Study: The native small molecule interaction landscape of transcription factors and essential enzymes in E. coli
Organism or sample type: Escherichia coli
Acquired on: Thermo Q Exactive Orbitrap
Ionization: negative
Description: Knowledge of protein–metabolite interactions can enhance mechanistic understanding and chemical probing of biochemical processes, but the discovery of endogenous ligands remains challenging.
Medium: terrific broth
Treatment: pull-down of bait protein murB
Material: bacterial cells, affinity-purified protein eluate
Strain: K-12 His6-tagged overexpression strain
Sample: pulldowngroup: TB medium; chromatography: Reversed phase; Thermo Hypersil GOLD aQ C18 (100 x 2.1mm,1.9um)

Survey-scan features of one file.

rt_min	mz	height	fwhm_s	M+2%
1.11	930.202	2.4e5	7	-
1.11	812.740	2.4e5	8	-
1.11	706.778	2.4e5	9	-
1.11	645.295	2.4e5	5	-
1.11	282.940	2.4e5	8	-
1.11	836.742	2.4e5	5	-
1.11	1226.595	2.3e5	5	-
1.11	683.769	2.3e5	9	-
1.11	825.059	2.3e5	6	-
1.11	674.798	2.3e5	8	-
1.11	673.794	2.3e5	7	-
1.11	726.776	2.3e5	7	-
1.11	470.871	2.2e5	8	-
1.11	754.415	2.2e5	5	-
1.11	800.764	2.1e5	7	-
1.11	628.828	2.1e5	6	-
1.11	1017.665	2.1e5	6	-
1.11	389.877	2.1e5	13	-
1.11	963.187	2.1e5	7	-
1.11	127.000	2.1e5	10	-
1.11	622.787	2.0e5	13	-
1.11	1354.545	2.0e5	6	-
1.11	785.253	2.0e5	5	-
1.11	336.912	2.0e5	15	-
1.11	780.760	1.9e5	7	-
1.11	728.752	1.9e5	10	-
1.11	1104.633	1.9e5	7	-
1.11	293.176	1.7e5	16	-
1.11	931.359	1.7e5	7	-
1.11	675.769	1.7e5	12	-
1.11	1160.625	1.6e5	6	-
1.11	1215.596	1.6e5	5	-
1.11	838.390	1.5e5	5	-
1.11	928.017	1.5e5	7	-
1.11	536.842	1.5e5	13	-
1.11	734.792	1.4e5	6	-
1.11	108.995	1.4e5	13	-
1.13	400.867	2.2e7	15	1
1.13	334.896	1.7e7	16	2
1.13	612.796	9.4e6	10	-
1.13	367.881	7.7e6	12	-
1.13	824.725	7.6e6	9	8
1.13	440.860	7.5e6	15	2
1.13	294.903	6.7e6	18	-
1.13	347.885	5.9e6	13	-
1.13	506.831	5.4e6	14	-
1.13	546.824	5.0e6	14	3
1.13	559.814	3.1e6	8	-
1.13	685.774	3.0e6	8	-
1.13	632.792	2.9e6	8	-
1.13	362.891	2.9e6	14	-
1.13	652.789	2.6e6	12	40
1.13	738.756	2.4e6	9	-
1.13	256.926	2.4e6	20	-
1.13	771.742	2.1e6	7	-
1.13	402.883	2.0e6	14	-
1.13	791.738	1.9e6	7	-
1.13	758.753	1.7e6	10	25
1.13	312.914	1.6e6	20	-
1.13	468.855	1.5e6	13	-
1.13	844.720	1.5e6	7	-
1.13	897.703	1.2e6	8	-
1.13	230.947	1.2e6	19	-
1.13	453.850	1.2e6	10	-
1.13	1003.667	7.7e5	7	-
1.13	314.899	7.5e5	13	-
1.13	401.369	7.5e5	12	-
1.13	694.757	7.5e5	14	-
1.13	526.828	7.4e5	8	-
1.13	864.716	6.9e5	10	46
1.13	588.793	6.6e5	16	-
1.13	368.383	6.4e5	13	-
1.13	714.753	5.9e5	13	-
1.13	484.850	5.9e5	18	-
1.13	747.739	5.6e5	13	-
1.13	1089.634	5.6e5	7	-
1.13	348.387	5.1e5	13	-
1.13	800.722	4.8e5	13	-
1.13	820.717	4.7e5	13	-
1.13	633.294	4.5e5	8	-
1.13	482.829	4.5e5	20	-
1.13	853.703	4.4e5	14	-
1.13	630.784	4.2e5	16	-
1.13	387.878	4.0e5	13	-
1.13	560.315	4.0e5	9	-
1.13	482.871	3.8e5	10	-
1.13	906.685	3.8e5	12	-
1.13	825.225	3.8e5	7	-
1.13	272.921	3.7e5	27	-
1.13	590.815	3.6e5	9	-
1.13	979.340	3.5e5	6	-
1.13	845.222	3.3e5	7	-
1.13	979.666	3.1e5	10	-
1.13	751.411	2.8e5	5	-
1.13	959.668	2.8e5	10	-
1.13	789.735	2.7e5	10	-
1.13	808.721	2.7e5	10	-
1.13	860.379	2.6e5	6	-
1.13	855.723	2.6e5	7	-
1.13	813.733	2.5e5	9	-
